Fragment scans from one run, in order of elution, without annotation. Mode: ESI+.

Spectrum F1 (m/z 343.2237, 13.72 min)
  {112.959, 124}
  {154.002, 120}
  {158.967, 122}
  {198.138, 129}
  {199.118, 198}
  {254.158, 155}
  {299.193, 155}
  {303.155, 129}
  {341.272, 235}
  {343.222, 999}

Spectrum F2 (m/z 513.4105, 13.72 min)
  {102.091, 112}
  {256.263, 149}
  {267.057, 69}
  {274.275, 79}
  {325.699, 79}
  {327.222, 98}
  {329.231, 66}
  {368.103, 79}
  {419.838, 68}
  {513.413, 999}

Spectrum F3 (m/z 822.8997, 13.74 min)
  {229.168, 195}
  {247.824, 299}
  {373.240, 297}
  {380.251, 316}
  {525.363, 250}
  {641.930, 231}
  {737.486, 173}
  {743.691, 209}
  {764.878, 236}
  {822.900, 999}

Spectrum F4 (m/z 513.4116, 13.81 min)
  {256.266, 154}
  {283.263, 157}
  {284.264, 108}
  {299.196, 85}
  {310.012, 91}
  {311.301, 85}
  {343.216, 269}
  {344.226, 110}
  {511.364, 112}
  {513.413, 999}

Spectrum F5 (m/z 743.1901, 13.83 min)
  {233.172, 512}
  {248.163, 492}
  {273.187, 579}
  {467.311, 569}
  {467.819, 559}
  {496.831, 574}
  {497.330, 999}
  {554.369, 543}
  {583.395, 625}
  {737.547, 625}

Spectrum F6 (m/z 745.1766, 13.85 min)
  {99.082, 95}
  {175.136, 92}
  {351.229, 90}
  {438.789, 81}
  {447.302, 76}
  {467.318, 131}
  {680.459, 107}
  {725.828, 92}
  {735.353, 75}
  {745.178, 999}

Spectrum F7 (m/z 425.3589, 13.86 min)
  {173.010, 182}
  {185.010, 191}
  {190.991, 143}
  {195.072, 178}
  {207.067, 128}
  {229.026, 132}
  {313.251, 123}
  {359.206, 189}
  {377.214, 158}
  {425.359, 999}

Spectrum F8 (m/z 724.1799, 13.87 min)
  {371.240, 430}
  {438.787, 357}
  {447.296, 373}
  {467.803, 403}
  {496.322, 304}
  {505.339, 396}
  {583.903, 384}
  {685.436, 999}
  {686.432, 380}
  {722.514, 323}

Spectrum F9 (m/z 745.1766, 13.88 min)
  {379.239, 67}
  {409.773, 56}
  {447.316, 61}
  {496.833, 57}
  {525.352, 122}
  {525.844, 65}
  {554.876, 71}
  {612.407, 63}
  {737.499, 80}
  {745.175, 999}

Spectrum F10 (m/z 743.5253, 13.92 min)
  {117.090, 422}
  {175.135, 410}
  {409.269, 446}
  {438.285, 528}
  {447.291, 525}
  {467.310, 396}
  {496.324, 999}
  {525.344, 758}
  {737.504, 380}
  {740.510, 361}

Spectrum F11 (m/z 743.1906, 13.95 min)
  {164.009, 578}
  {175.135, 687}
  {186.122, 546}
  {351.222, 542}
  {371.243, 601}
  {389.248, 714}
  {409.269, 562}
  {438.286, 999}
  {467.807, 753}
  {496.331, 862}

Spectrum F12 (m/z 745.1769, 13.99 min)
  {186.122, 68}
  {195.002, 76}
  {389.246, 63}
  {467.307, 68}
  {467.816, 83}
  {496.330, 89}
  {603.535, 394}
  {604.535, 137}
  {737.501, 61}
  {745.178, 999}

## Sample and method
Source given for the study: environmental samples
Mass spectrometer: maXis
Study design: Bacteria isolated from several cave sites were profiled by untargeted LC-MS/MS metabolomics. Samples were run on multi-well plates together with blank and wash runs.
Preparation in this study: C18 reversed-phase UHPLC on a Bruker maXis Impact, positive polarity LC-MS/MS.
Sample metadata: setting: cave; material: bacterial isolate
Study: Cave Bacteria Metabolic Profiling
Repository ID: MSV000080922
